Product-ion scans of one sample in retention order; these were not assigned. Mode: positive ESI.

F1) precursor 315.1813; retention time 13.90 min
260.140; 100 / 241.123; 58 / 259.134; 39 / 223.110; 33 / 242.130; 26 / 229.121; 26 / 213.130; 17 / 297.181; 16 / 211.110; 15 / 261.145; 15 / 195.119; 14 / 227.103; 14 / 273.150; 13 / 255.137; 12 / 224.115; 11 / 243.135; 10 / 225.126; 9 / 209.126; 8 / 177.091; 8 / 285.186; 8 / 226.099; 8 / 269.186; 7

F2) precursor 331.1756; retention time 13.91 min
109.101; 100 / 205.088; 17 / 229.083; 15 / 313.178; 15 / 67.057; 12 / 110.105; 11 / 187.079; 9 / 217.083; 8 / 227.058; 8 / 243.098; 7 / 211.112; 7 / 95.085; 7 / 69.067; 7 / 159.079; 7 / 295.169; 7 / 301.177; 7 / 267.174; 6 / 227.103; 6 / 228.081; 6 / 239.103; 6 / 314.189; 5 / 230.088; 5

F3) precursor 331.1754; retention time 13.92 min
109.101; 100 / 205.085; 24 / 313.179; 21 / 110.105; 15 / 187.073; 15 / 229.086; 15 / 67.056; 14 / 228.082; 10 / 217.085; 7 / 261.112; 6 / 159.080; 6 / 231.101; 6 / 247.096; 6 / 248.109; 6 / 245.114; 6 / 211.107; 5 / 243.105; 5 / 301.181; 5 / 227.105; 5 / 314.178; 5 / 177.086; 5 / 230.091; 5

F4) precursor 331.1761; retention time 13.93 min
109.101; 100 / 205.085; 21 / 67.054; 18 / 313.177; 17 / 229.090; 12 / 110.107; 10 / 187.075; 10 / 243.106; 9 / 231.103; 8 / 217.088; 8 / 261.110; 8 / 239.102; 7 / 81.069; 7 / 83.084; 6 / 227.104; 6 / 247.096; 6 / 159.081; 5 / 230.089; 5 / 314.176; 5 / 285.180; 5 / 228.079; 5 / 95.085; 5

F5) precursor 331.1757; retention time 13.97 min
109.101; 100 / 205.086; 15 / 313.179; 14 / 67.054; 11 / 229.086; 9 / 243.103; 7 / 110.105; 7 / 159.081; 7 / 187.075; 6 / 81.070; 6 / 231.102; 5 / 217.087; 5 / 228.078; 4

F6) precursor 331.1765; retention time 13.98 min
109.101; 100 / 205.086; 15 / 67.054; 14 / 313.181; 12 / 229.086; 12 / 187.076; 9 / 243.100; 8 / 110.105; 8 / 159.079; 6 / 81.070; 5 / 217.086; 5 / 231.102; 5 / 83.086; 4 / 211.112; 4

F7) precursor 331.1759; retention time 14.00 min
109.101; 100 / 205.086; 16 / 313.178; 14 / 67.055; 13 / 229.085; 9 / 243.102; 8 / 110.104; 8 / 187.077; 7 / 81.070; 6 / 159.080; 6 / 217.086; 5 / 83.085; 5 / 231.102; 5

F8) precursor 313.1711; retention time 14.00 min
260.139; 100 / 241.125; 64 / 259.132; 47 / 223.113; 40 / 229.122; 38 / 242.132; 34 / 213.124; 20 / 243.137; 20 / 227.112; 19 / 297.182; 19 / 285.183; 16 / 195.118; 16 / 211.112; 15 / 225.124; 14 / 273.148; 13 / 243.101; 13 / 255.138; 12 / 269.196; 10 / 215.103; 9 / 205.088; 9 / 109.103; 9 / 230.128; 9

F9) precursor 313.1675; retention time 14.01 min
260.142; 100 / 241.121; 56 / 223.109; 49 / 259.131; 39 / 229.120; 27 / 243.101; 24 / 242.134; 21 / 213.129; 20 / 297.182; 18 / 257.117; 17 / 273.143; 16 / 205.083; 14 / 195.122; 14 / 211.117; 14 / 244.102; 12 / 267.170; 11 / 255.140; 11 / 95.086; 11 / 227.107; 11 / 270.125; 10 / 285.184; 10 / 230.115; 10

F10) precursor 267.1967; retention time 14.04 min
169.103; 100 / 211.148; 66 / 183.117; 50 / 197.132; 34 / 155.086; 21 / 170.108; 19 / 225.164; 14 / 157.099; 13 / 196.123; 13 / 212.150; 13 / 198.136; 12 / 184.121; 10 / 159.117; 8 / 199.153; 7 / 69.068; 7 / 156.091; 6 / 195.170; 6 / 173.138; 6 / 171.119; 6 / 143.088; 5 / 81.075; 5 / 182.113; 5

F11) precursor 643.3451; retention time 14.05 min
313.177; 100 / 314.180; 39 / 329.173; 17 / 311.160; 10 / 221.079; 6 / 299.161; 5 / 245.106; 4 / 283.167; 4

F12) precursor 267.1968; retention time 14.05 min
169.102; 100 / 211.149; 68 / 197.130; 50 / 183.116; 47 / 155.086; 27 / 156.093; 17 / 196.123; 15 / 212.152; 15 / 170.104; 15 / 199.149; 14 / 157.101; 13 / 182.109; 12 / 173.129; 12 / 184.118; 10 / 225.168; 9 / 209.131; 8 / 171.116; 8 / 145.098; 8 / 159.114; 7 / 143.082; 7 / 160.105; 7 / 198.137; 6

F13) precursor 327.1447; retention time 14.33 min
231.067; 100 / 83.013; 43 / 271.097; 33 / 227.069; 30 / 245.081; 28 / 257.080; 28 / 69.069; 25 / 227.100; 19 / 267.138; 17 / 232.068; 17 / 253.087; 16 / 309.158; 13 / 281.151; 12 / 95.086; 11 / 241.087; 11 / 259.095; 10 / 243.075; 9 / 225.090; 9 / 244.069; 9 / 255.107; 8 / 199.076; 8 / 254.087; 7

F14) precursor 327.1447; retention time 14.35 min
231.065; 100 / 271.095; 33 / 83.012; 32 / 245.081; 30 / 227.068; 26 / 257.081; 21 / 69.070; 21 / 309.147; 21 / 253.086; 17 / 232.070; 16 / 241.087; 15 / 267.135; 14 / 259.098; 12 / 244.071; 10 / 243.095; 9 / 95.087; 9 / 243.069; 8 / 281.151; 8 / 225.092; 7 / 203.067; 7 / 310.149; 7 / 217.085; 7

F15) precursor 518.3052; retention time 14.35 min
184.073; 100 / 104.107; 74 / 418.155; 14 / 185.079; 11 / 500.295; 11 / 83.051; 10 / 420.150; 9 / 145.139; 7 / 501.356; 6 / 419.156; 6 / 295.243; 6 / 285.128; 5 / 315.142; 5 / 420.241; 5

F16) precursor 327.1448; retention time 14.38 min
231.066; 100 / 83.013; 33 / 245.080; 26 / 271.098; 26 / 227.071; 24 / 69.070; 19 / 241.086; 18 / 257.079; 17 / 309.148; 16 / 253.085; 16 / 232.067; 14 / 267.136; 12 / 243.066; 9 / 281.154; 8 / 95.086; 8 / 244.073; 7 / 225.091; 7 / 259.097; 7 / 229.086; 6 / 203.070; 6 / 228.074; 6 / 217.085; 5

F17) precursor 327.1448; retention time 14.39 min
231.065; 100 / 245.081; 34 / 83.013; 33 / 227.071; 29 / 271.096; 26 / 257.081; 21 / 69.069; 21 / 241.086; 18 / 309.149; 16 / 253.085; 15 / 267.137; 13 / 232.068; 13 / 281.151; 9 / 243.067; 9 / 95.086; 8 / 259.096; 8 / 243.097; 8 / 244.071; 7 / 225.091; 6 / 203.070; 6 / 217.086; 5 / 109.101; 5

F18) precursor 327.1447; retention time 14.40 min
231.065; 100 / 83.012; 34 / 245.081; 33 / 271.096; 26 / 69.070; 22 / 227.070; 21 / 257.080; 21 / 241.085; 16 / 253.085; 16 / 309.148; 15 / 267.137; 13 / 232.069; 13 / 243.066; 10 / 281.153; 9 / 244.074; 8 / 243.096; 8 / 95.086; 8 / 225.092; 7 / 229.085; 7 / 187.077; 7 / 259.096; 6 / 217.085; 6

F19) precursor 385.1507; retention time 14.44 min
325.144; 100 / 297.154; 32 / 326.141; 20 / 95.085; 20 / 215.071; 19 / 279.136; 17 / 343.156; 15 / 243.072; 12 / 251.137; 12 / 213.062; 10 / 280.168; 8 / 241.109; 7 / 269.162; 7 / 201.054; 7 / 227.082; 7 / 186.100; 7 / 231.066; 6 / 298.147; 6 / 223.113; 6 / 239.109; 6 / 259.063; 6 / 252.148; 6

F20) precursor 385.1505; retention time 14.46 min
325.144; 100 / 297.147; 54 / 326.155; 29 / 215.072; 26 / 343.155; 21 / 213.094; 20 / 95.087; 19 / 251.143; 19 / 279.139; 18 / 213.057; 15 / 243.069; 14 / 344.156; 14 / 259.058; 13 / 241.082; 11 / 298.145; 11 / 83.086; 10 / 209.090; 9 / 280.139; 9 / 227.083; 7 / 203.065; 7 / 269.112; 7 / 217.071; 7

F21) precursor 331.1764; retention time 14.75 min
229.121; 100 / 175.074; 97 / 285.186; 71 / 221.084; 53 / 157.067; 47 / 215.104; 37 / 109.100; 36 / 69.070; 36 / 201.092; 32 / 161.059; 30 / 185.094; 25 / 189.094; 25 / 203.105; 25 / 187.077; 24 / 211.112; 23 / 176.078; 20 / 267.179; 17 / 286.188; 16 / 171.085; 16 / 217.124; 15 / 222.085; 15 / 201.134; 15

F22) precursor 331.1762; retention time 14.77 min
175.075; 100 / 229.121; 72 / 157.065; 60 / 221.083; 45 / 285.187; 41 / 69.070; 41 / 215.107; 29 / 203.108; 28 / 201.091; 27 / 187.077; 23 / 189.093; 21 / 185.095; 20 / 217.120; 18 / 161.060; 17 / 211.115; 16 / 109.101; 15 / 171.080; 14 / 286.192; 13 / 176.083; 13 / 149.130; 11 / 243.138; 11 / 129.069; 10

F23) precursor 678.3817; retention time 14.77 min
331.188; 100 / 285.183; 48 / 221.079; 38 / 348.215; 27 / 332.194; 21 / 313.185; 16 / 235.100; 13 / 275.125; 12 / 349.221; 10 / 175.076; 9 / 257.117; 7 / 286.183; 7 / 271.129; 6 / 222.094; 6 / 249.143; 6 / 207.066; 6 / 314.187; 5 / 314.230; 4 / 83.049; 4 / 263.152; 4

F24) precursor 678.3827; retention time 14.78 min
331.189; 100 / 221.082; 49 / 348.216; 36 / 285.185; 35 / 332.191; 29 / 313.180; 17 / 235.092; 15 / 286.192; 11 / 349.221; 9 / 275.135; 8 / 175.076; 7 / 640.767; 6 / 222.083; 6 / 229.137; 5 / 333.193; 4 / 109.103; 4

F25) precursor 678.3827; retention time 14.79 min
331.191; 100 / 285.185; 46 / 221.082; 33 / 348.217; 29 / 332.194; 21 / 313.176; 17 / 235.096; 11 / 349.220; 9 / 286.189; 7 / 314.186; 7 / 222.080; 6 / 175.075; 6 / 189.089; 5 / 275.132; 5 / 257.119; 4 / 207.063; 4

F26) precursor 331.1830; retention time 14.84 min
175.077; 100 / 229.123; 60 / 221.081; 42 / 157.064; 42 / 285.183; 40 / 69.069; 34 / 215.107; 24 / 109.100; 23 / 189.090; 23 / 201.091; 21 / 171.079; 18 / 187.073; 17 / 217.125; 16 / 230.128; 14 / 203.108; 14 / 243.132; 14 / 176.077; 13 / 286.194; 12 / 185.099; 11 / 216.111; 11 / 161.058; 11 / 267.180; 10

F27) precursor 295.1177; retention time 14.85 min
265.093; 100 / 252.082; 80 / 248.084; 44 / 262.095; 35 / 213.092; 35 / 238.040; 28 / 245.082; 24 / 81.075; 22 / 137.092; 22

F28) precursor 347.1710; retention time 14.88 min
265.156; 100 / 283.166; 64 / 301.180; 60 / 227.103; 52 / 284.169; 21 / 266.166; 21 / 243.140; 19 / 175.078; 15 / 261.111; 14 / 302.177; 14 / 237.159; 13 / 228.118; 13 / 201.086; 11 / 223.109; 11 / 177.051; 9 / 69.068; 9 / 267.164; 9 / 189.094; 8 / 241.131; 8 / 71.083; 7 / 217.091; 7 / 197.095; 7

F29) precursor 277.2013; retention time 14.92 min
93.071; 100 / 79.054; 79 / 107.084; 42 / 91.054; 26 / 67.055; 25 / 121.101; 21 / 135.114; 19 / 105.068; 17 / 81.070; 16 / 95.085; 15 / 69.070; 11 / 77.041; 7 / 147.126; 7 / 105.046; 7 / 227.107; 7 / 133.107; 6 / 80.061; 6 / 97.106; 6 / 119.086; 6 / 109.099; 6 / 145.099; 6 / 70.074; 5

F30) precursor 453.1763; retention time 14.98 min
317.138; 100 / 195.029; 45 / 331.076; 31 / 318.141; 20 / 109.108; 14 / 261.075; 11 / 237.075; 10 / 329.069; 7 / 221.049; 7 / 59.047; 6 / 262.106; 6 / 209.041; 6 / 163.148; 5 / 256.094; 5 / 332.099; 5 / 165.063; 4 / 357.134; 4

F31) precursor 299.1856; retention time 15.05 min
189.091; 100 / 243.137; 68 / 161.061; 59 / 201.092; 34 / 228.115; 32 / 161.094; 29 / 81.069; 28 / 215.105; 24 / 69.071; 22 / 149.060; 20 / 187.076; 19 / 95.085; 19 / 137.057; 17 / 244.150; 15 / 203.109; 14 / 177.088; 14 / 229.126; 14 / 159.083; 13 / 257.163; 13 / 215.139; 13 / 175.077; 12 / 225.129; 11

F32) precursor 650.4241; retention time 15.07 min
317.210; 100 / 299.200; 92 / 243.136; 26 / 318.213; 25 / 300.207; 19 / 175.078; 12 / 207.101; 11 / 334.234; 10 / 261.150; 7 / 109.102; 7 / 201.089; 6 / 189.091; 5 / 177.090; 5 / 123.118; 5 / 69.066; 5 / 217.120; 4 / 230.118; 4

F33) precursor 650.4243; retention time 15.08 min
317.212; 100 / 299.199; 97 / 300.207; 23 / 318.214; 18 / 243.136; 14 / 175.075; 9 / 207.102; 7 / 261.148; 6 / 189.091; 6 / 187.077; 5 / 123.117; 5 / 301.213; 5 / 203.103; 4

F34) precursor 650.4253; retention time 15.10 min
317.208; 100 / 299.201; 88 / 300.201; 24 / 243.136; 20 / 318.212; 19 / 261.152; 8 / 175.074; 7 / 189.090; 7 / 334.231; 6 / 207.102; 6 / 244.139; 5 / 109.105; 5 / 229.119; 5 / 187.075; 5 / 319.221; 4 / 301.206; 4

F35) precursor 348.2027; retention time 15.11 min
175.075; 100 / 157.064; 47 / 287.202; 32 / 177.092; 28 / 229.121; 24 / 69.070; 22 / 189.089; 21 / 161.061; 20 / 221.085; 20 / 231.138; 16 / 203.103; 15 / 171.083; 13 / 201.090; 13 / 231.097; 12 / 163.075; 11 / 215.110; 10 / 235.096; 9 / 230.127; 9 / 191.102; 9 / 285.191; 9 / 216.111; 9 / 185.103; 8

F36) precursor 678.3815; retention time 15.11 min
331.190; 100 / 221.081; 48 / 285.181; 40 / 348.212; 30 / 332.196; 22 / 313.179; 19 / 286.184; 13 / 235.094; 13 / 207.064; 8 / 349.237; 8 / 275.127; 7 / 175.076; 5 / 333.200; 5 / 247.107; 5 / 222.080; 5 / 229.124; 5

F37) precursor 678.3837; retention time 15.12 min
331.189; 100 / 221.081; 48 / 285.186; 45 / 348.216; 40 / 332.194; 23 / 313.177; 18 / 286.186; 11 / 235.094; 11 / 349.221; 10 / 207.068; 9 / 333.210; 9 / 275.126; 8 / 314.179; 8 / 257.113; 7 / 247.098; 6 / 222.084; 6 / 229.123; 5 / 271.130; 5

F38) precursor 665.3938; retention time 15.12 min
333.206; 100 / 317.213; 26 / 287.197; 22 / 221.080; 22 / 334.209; 19 / 299.203; 17 / 331.190; 13 / 285.184; 7 / 348.212; 7 / 300.208; 5 / 175.076; 5 / 318.213; 5 / 243.140; 4

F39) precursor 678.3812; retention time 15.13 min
331.191; 100 / 221.081; 41 / 285.186; 39 / 348.216; 27 / 313.181; 22 / 332.194; 21 / 235.098; 13 / 286.190; 7 / 222.088; 7 / 207.065; 6 / 314.179; 5 / 247.093; 5 / 257.112; 5 / 333.198; 5

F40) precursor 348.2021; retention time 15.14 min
175.077; 100 / 287.200; 42 / 221.082; 37 / 157.064; 37 / 69.070; 26 / 229.125; 26 / 189.093; 25 / 161.057; 22 / 285.183; 20 / 83.085; 18 / 215.109; 17 / 203.103; 16 / 109.103; 16 / 201.090; 15 / 137.059; 13 / 231.139; 13 / 177.096; 13 / 176.076; 12 / 171.086; 12 / 163.070; 11 / 211.117; 11 / 217.118; 10

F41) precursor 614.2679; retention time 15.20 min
151.076; 100 / 249.146; 17 / 265.151; 13 / 83.046; 12 / 247.131; 11 / 152.079; 10 / 250.150; 9 / 299.200; 8 / 231.145; 8 / 213.130; 6 / 301.218; 5 / 261.162; 4 / 397.248; 4

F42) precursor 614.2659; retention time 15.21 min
151.076; 100 / 249.146; 20 / 247.130; 13 / 152.078; 12 / 83.049; 12 / 265.142; 9 / 167.077; 5 / 213.130; 5

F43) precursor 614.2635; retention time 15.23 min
151.074; 100 / 249.148; 20 / 83.050; 11 / 152.082; 10 / 231.135; 8 / 247.129; 7 / 265.147; 6 / 167.069; 5

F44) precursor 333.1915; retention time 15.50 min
205.087; 100 / 223.096; 45 / 285.186; 39 / 69.068; 33 / 315.198; 30 / 187.075; 30 / 159.079; 26 / 109.101; 24 / 231.101; 21 / 175.076; 19 / 206.089; 18 / 173.059; 16 / 153.054; 15 / 95.086; 15 / 189.091; 14 / 193.087; 13 / 297.181; 13 / 245.115; 12 / 269.187; 12 / 203.104; 12 / 207.101; 11 / 157.066; 11

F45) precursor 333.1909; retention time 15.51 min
205.087; 100 / 223.096; 48 / 109.101; 40 / 285.183; 38 / 187.078; 34 / 315.197; 30 / 173.060; 24 / 69.069; 24 / 285.229; 23 / 159.080; 20 / 259.129; 16 / 224.102; 16 / 175.072; 16 / 316.194; 13 / 269.190; 13 / 287.203; 12 / 206.089; 12 / 297.184; 11 / 231.111; 11 / 221.085; 11 / 207.100; 10 / 157.064; 10

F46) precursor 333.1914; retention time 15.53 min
205.086; 100 / 223.094; 70 / 315.195; 65 / 109.101; 64 / 285.184; 55 / 187.076; 47 / 175.074; 46 / 69.070; 30 / 159.082; 28 / 221.082; 25 / 231.099; 25 / 173.059; 23 / 297.183; 22 / 171.080; 20 / 193.090; 20 / 95.086; 19 / 189.084; 17 / 191.068; 17 / 191.102; 16 / 145.065; 16 / 179.069; 15 / 199.081; 14

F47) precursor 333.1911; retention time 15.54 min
205.086; 100 / 223.095; 77 / 315.194; 74 / 109.100; 57 / 285.185; 56 / 187.075; 35 / 175.076; 30 / 69.071; 29 / 231.099; 26 / 193.087; 25 / 245.119; 24 / 159.079; 23 / 189.090; 23 / 177.088; 20 / 233.114; 20 / 173.059; 19 / 153.054; 18 / 157.066; 18 / 206.089; 17 / 207.101; 17 / 67.054; 16 / 191.069; 16

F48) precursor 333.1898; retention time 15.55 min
205.083; 100 / 109.102; 72 / 315.194; 69 / 223.098; 57 / 175.076; 35 / 245.114; 28 / 231.100; 28 / 285.181; 27 / 215.101; 26 / 207.101; 25 / 187.078; 25 / 173.059; 24 / 69.069; 23 / 193.086; 21 / 221.078; 19 / 189.091; 18 / 83.085; 17 / 159.079; 17 / 269.186; 17 / 316.196; 16 / 201.090; 16 / 297.174; 16

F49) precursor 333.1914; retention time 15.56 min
315.195; 100 / 205.087; 81 / 109.103; 67 / 285.183; 45 / 223.097; 42 / 175.074; 38 / 231.101; 31 / 245.119; 31 / 187.075; 31 / 193.086; 26 / 316.198; 23 / 69.070; 23 / 110.105; 22 / 207.099; 20 / 189.090; 20 / 159.079; 19 / 247.101; 17 / 297.183; 16 / 121.100; 16 / 201.092; 15 / 67.055; 15 / 232.100; 15

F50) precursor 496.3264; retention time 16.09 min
184.074; 100 / 104.108; 43 / 181.057; 8 / 435.248; 8 / 185.076; 6 / 109.119; 5 / 258.096; 4 / 339.125; 4 / 386.977; 4

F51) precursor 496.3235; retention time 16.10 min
184.073; 100 / 104.105; 83 / 86.096; 10 / 185.078; 8 / 481.260; 8 / 478.330; 7 / 299.213; 6 / 339.167; 6 / 258.109; 5 / 303.236; 5 / 163.050; 5 / 301.248; 5 / 189.103; 5 / 203.162; 5 / 419.252; 5

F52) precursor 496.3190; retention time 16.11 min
184.073; 100 / 104.107; 66 / 86.096; 10 / 313.278; 8 / 105.106; 7 / 185.086; 6 / 83.048; 5 / 258.106; 5 / 325.223; 5 / 478.328; 4

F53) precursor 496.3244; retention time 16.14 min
184.072; 100 / 104.107; 78 / 86.097; 9 / 478.336; 5 / 185.073; 4

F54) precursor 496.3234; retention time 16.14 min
184.073; 100 / 104.106; 72 / 478.334; 8 / 86.092; 5 / 105.111; 5

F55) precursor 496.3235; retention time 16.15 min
184.072; 100 / 104.106; 68 / 86.095; 6 / 478.337; 5 / 258.103; 5

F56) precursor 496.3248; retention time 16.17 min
184.074; 100 / 104.107; 89 / 478.323; 10 / 227.054; 8 / 185.080; 8 / 105.109; 7 / 86.095; 5

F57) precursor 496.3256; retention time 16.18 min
184.072; 100 / 104.107; 87 / 478.323; 6 / 86.094; 6 / 185.077; 5 / 313.276; 5

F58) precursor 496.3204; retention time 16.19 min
184.073; 100 / 104.107; 65 / 185.077; 7 / 478.321; 6 / 105.112; 5

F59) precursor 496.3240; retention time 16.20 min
184.074; 100 / 104.107; 76 / 185.076; 7 / 478.325; 6 / 105.111; 5

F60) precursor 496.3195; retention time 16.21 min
184.073; 100 / 104.107; 79 / 86.096; 7 / 185.075; 6 / 313.272; 6 / 478.340; 5

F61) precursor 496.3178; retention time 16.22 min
184.072; 100 / 104.106; 68 / 478.318; 8 / 124.998; 4 / 86.094; 4

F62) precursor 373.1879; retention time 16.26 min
109.100; 100 / 313.176; 41 / 205.086; 23 / 67.054; 21 / 229.088; 17 / 314.194; 17 / 110.104; 15 / 217.085; 11 / 295.173; 9 / 159.082; 8 / 206.089; 8 / 259.156; 7 / 81.072; 7 / 228.068; 6 / 230.085; 6 / 302.178; 6 / 371.219; 6 / 257.118; 6

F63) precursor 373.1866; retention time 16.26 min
109.101; 100 / 313.177; 31 / 205.087; 25 / 229.089; 8 / 243.101; 7 / 206.091; 6 / 215.072; 5 / 67.053; 5 / 203.063; 5 / 69.067; 5 / 159.082; 4 / 324.285; 4

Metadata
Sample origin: Eremophila linearis
Mass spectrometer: micrOTOF-Q II
Run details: phylogenetic clade: h; setting: eremean; material: leaf extract
Project: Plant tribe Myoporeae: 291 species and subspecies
